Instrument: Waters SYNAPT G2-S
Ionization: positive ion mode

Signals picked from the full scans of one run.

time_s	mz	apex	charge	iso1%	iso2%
823	822.3927	5.0e3	-	-	-
823	844.4178	4.9e3	-	-	-
823	842.9232	4.7e3	-	-	-
823	835.1539	4.3e3	-	-	-
823	806.4936	3.8e3	-	-	-
828	847.6616	7.3e3	-	-	-
828	801.7190	6.4e3	-	-	-
828	841.8490	6.3e3	2	74	-
828	767.3644	6.2e3	-	-	-
828	838.3996	5.1e3	-	-	-
828	808.6274	4.7e3	-	-	-
828	841.6083	4.7e3	2	145	-
828	803.1899	4.6e3	-	-	-
828	849.4048	4.6e3	-	-	-
828	802.2825	4.2e3	-	-	-
828	808.1391	4.1e3	-	-	-
828	767.5987	4.1e3	-	-	-
828	810.6375	4.0e3	-	-	-
828	806.6256	3.9e3	-	-	-
828	802.8070	3.8e3	-	-	-
828	847.5950	3.8e3	-	-	-
828	839.7826	3.4e3	-	-	-
828	761.2208	3.3e3	-	-	-
828	839.9029	3.3e3	-	-	-
832	755.8733	7.9e3	-	-	-
832	832.1500	7.8e3	2	126	-
832	803.7603	7.5e3	-	-	-
832	799.2912	7.5e3	-	-	-
832	841.6498	7.3e3	2	113	-
832	841.2961	6.9e3	2	83	-
832	765.1326	6.4e3	-	-	-
832	803.8173	6.2e3	-	-	-
832	801.2424	6.2e3	3	80	-
832	785.3840	5.7e3	-	-	-
832	762.3685	5.6e3	-	-	-
832	841.4176	5.5e3	-	-	-
832	766.6251	5.3e3	2	102	-
832	847.6958	5.1e3	-	-	-
832	783.2827	4.9e3	-	-	-
832	842.2462	4.8e3	-	-	-
832	842.7997	4.6e3	3	89	-
832	810.0992	4.6e3	-	-	-
832	843.1009	4.5e3	-	-	-
832	843.4045	4.4e3	2	117	-
832	841.1515	4.3e3	-	-	-
832	845.4079	4.3e3	-	-	-
832	811.0061	4.2e3	-	-	-
832	842.4898	3.9e3	-	-	-
832	839.0603	3.7e3	-	-	-
832	804.9322	3.4e3	-	-	-
836	785.9865	7.8e3	-	-	-
836	839.7656	6.9e3	-	-	-
836	767.0022	6.6e3	-	-	-
836	847.4114	6.1e3	-	-	-
836	755.9984	6.0e3	-	-	-
836	791.9002	5.8e3	3	103	-
836	841.0448	4.7e3	2	147	-
836	843.3511	4.0e3	-	-	-
841	770.4748	7.6e3	-	-	-
841	770.2755	7.3e3	-	-	-
841	809.9484	7.1e3	1	58	-
841	770.5162	5.3e3	-	-	-
841	809.1037	5.2e3	-	-	-
841	808.5861	4.2e3	-	-	-
841	845.0988	3.7e3	-	-	-
845	770.3726	7.2e3	1	47	-
845	841.4458	4.1e3	-	-	-
850	833.6513	3.2e3	-	-	-
858	832.4060	5.3e3	-	-	-
858	801.3856	5.3e3	-	-	-
858	805.3934	4.0e3	-	-	-
858	816.7346	3.6e3	-	-	-
862	814.6092	6.9e3	-	-	-
862	763.5056	5.8e3	-	-	-
862	839.7323	4.9e3	-	-	-
862	848.5071	4.0e3	-	-	-
866	661.1980	5.5e3	-	-	-
866	762.3782	5.1e3	-	-	-
866	820.9956	4.5e3	-	-	-
866	847.2403	4.0e3	-	-	-
866	808.6462	3.9e3	-	-	-
866	820.0506	3.4e3	-	-	-
866	803.3386	3.1e3	-	-	-
866	824.1391	2.9e3	-	-	-
871	839.6091	5.8e3	-	-	-
871	758.2109	4.9e3	-	-	-
871	840.4012	4.0e3	-	-	-
871	786.3918	3.3e3	-	-	-
871	808.0782	3.1e3	-	-	-
874	822.5494	7.2e3	-	-	-
874	799.5646	5.4e3	-	-	-
874	796.4071	3.8e3	-	-	-
874	796.6732	3.6e3	-	-	-
874	348.0695	2.9e3	-	-	-
879	763.3850	4.8e3	-	-	-
879	848.4355	3.8e3	-	-	-
879	814.4282	3.7e3	-	-	-
879	842.1970	3.0e3	-	-	-
883	651.1124	7.0e3	-	-	-
883	814.4007	6.0e3	-	-	-
883	840.4525	4.7e3	-	-	-
883	820.4230	3.8e3	-	-	-
883	484.1150	3.1e3	-	-	-
888	798.4080	6.3e3	-	-	-
888	814.5024	4.5e3	-	-	-
888	635.1391	4.0e3	-	-	-
888	842.8311	3.9e3	-	-	-
888	849.4441	3.9e3	-	-	-
888	828.8558	3.1e3	-	-	-
888	664.1693	3.0e3	-	-	-
892	759.9745	7.3e3	-	-	-
892	829.1389	7.0e3	-	-	-
892	827.4203	6.7e3	-	-	-
892	816.1394	6.2e3	-	-	-
892	829.2367	6.0e3	-	-	-
892	701.6670	4.9e3	-	-	-
892	763.4010	4.3e3	-	-	-
892	749.8833	4.1e3	-	-	-
896	828.2955	7.9e3	-	-	-
896	763.5405	6.9e3	-	-	-
896	764.7999	6.8e3	-	-	-
896	816.0527	6.0e3	1	43	-
896	814.5949	5.5e3	-	-	-
896	829.3334	4.8e3	-	-	-
896	772.9469	4.6e3	-	-	-
896	817.4126	4.1e3	1	83	-
896	816.2289	4.0e3	-	-	-
896	834.2349	3.9e3	-	-	-
896	688.8129	3.9e3	-	-	-
896	760.3881	3.4e3	-	-	-
901	829.0620	7.1e3	-	-	-
904	829.4283	7.3e3	-	-	-
904	508.7582	6.0e3	2	55	-
904	788.1529	3.4e3	-	-	-
904	757.3782	2.8e3	-	-	-
909	743.3772	7.8e3	-	-	-
909	788.4014	2.8e3	-	-	-
909	543.1311	2.4e3	-	-	-
913	317.2179	6.8e3	-	-	-
918	331.1464	2.7e3	-	-	-
918	412.2473	2.5e3	-	-	-
918	476.2762	2.4e3	-	-	-
918	130.0868	2.4e3	-	-	-
918	133.0976	2.2e3	-	-	-
918	347.2274	2.0e3	-	-	-
918	514.2896	1.5e3	-	-	-
922	162.1127	4.7e3	-	-	-
922	385.7238	2.4e3	-	-	-
922	297.1444	1.6e3	-	-	-
922	193.1319	1.5e3	-	-	-
922	330.1639	1.3e3	-	-	-
922	234.1823	8.2e2	-	-	-
925	381.0790	2.1e3	-	-	-
925	380.0946	2.0e3	-	-	-
925	307.0436	1.8e3	-	-	-
925	296.0652	1.8e3	-	-	-
925	442.7551	1.3e3	-	-	-
930	510.7966	1.6e3	2	78	-
930	308.2180	1.4e3	-	-	-
930	228.1702	1.0e3	-	-	-
930	276.1445	9.4e2	-	-	-
930	166.1081	9.2e2	-	-	-
930	665.1534	9.0e2	-	-	-
930	432.0885	8.2e2	-	-	-
930	358.3067	7.1e2	-	-	-
934	268.9778	2.6e3	-	-	-
934	348.3250	1.2e3	-	-	-
934	759.5909	9.6e2	-	-	-
934	551.3282	8.2e2	-	-	-
939	100.0761	5.9e3	-	-	-
939	814.6325	3.1e3	-	-	-
939	489.0537	2.3e3	-	-	-
939	799.6163	2.0e3	-	-	-
939	505.1047	2.0e3	-	-	-
939	773.6016	1.5e3	-	-	-
939	268.1638	1.1e3	-	-	-
939	268.9965	9.0e2	-	-	-
939	731.1270	5.5e2	-	-	-
942	415.0355	8.2e3	-	-	-
942	266.9987	5.1e3	-	-	-
942	813.6327	5.0e3	1	25	-
942	787.6168	3.7e3	1	44	-
942	839.6500	3.7e3	1	27	-
942	775.6193	2.9e3	1	62	-
942	284.1364	2.5e3	-	-	-
942	761.5999	2.0e3	-	-	-
942	267.9989	1.7e3	-	-	-
942	806.7195	1.5e3	1	69	-
942	775.6094	1.2e3	-	-	-
942	825.6351	1.1e3	-	-	-
942	754.6840	1.0e3	-	-	-
942	192.9805	9.5e2	-	-	-
942	375.2231	9.3e2	-	-	-
942	475.0017	8.8e2	-	-	-
942	328.9631	8.4e2	-	-	-
942	799.6704	8.0e2	-	-	-
942	269.9777	6.6e2	-	-	-
947	789.6330	7.9e3	1	47	24
947	827.6499	5.9e3	1	52	-
947	848.7760	2.7e3	-	-	-
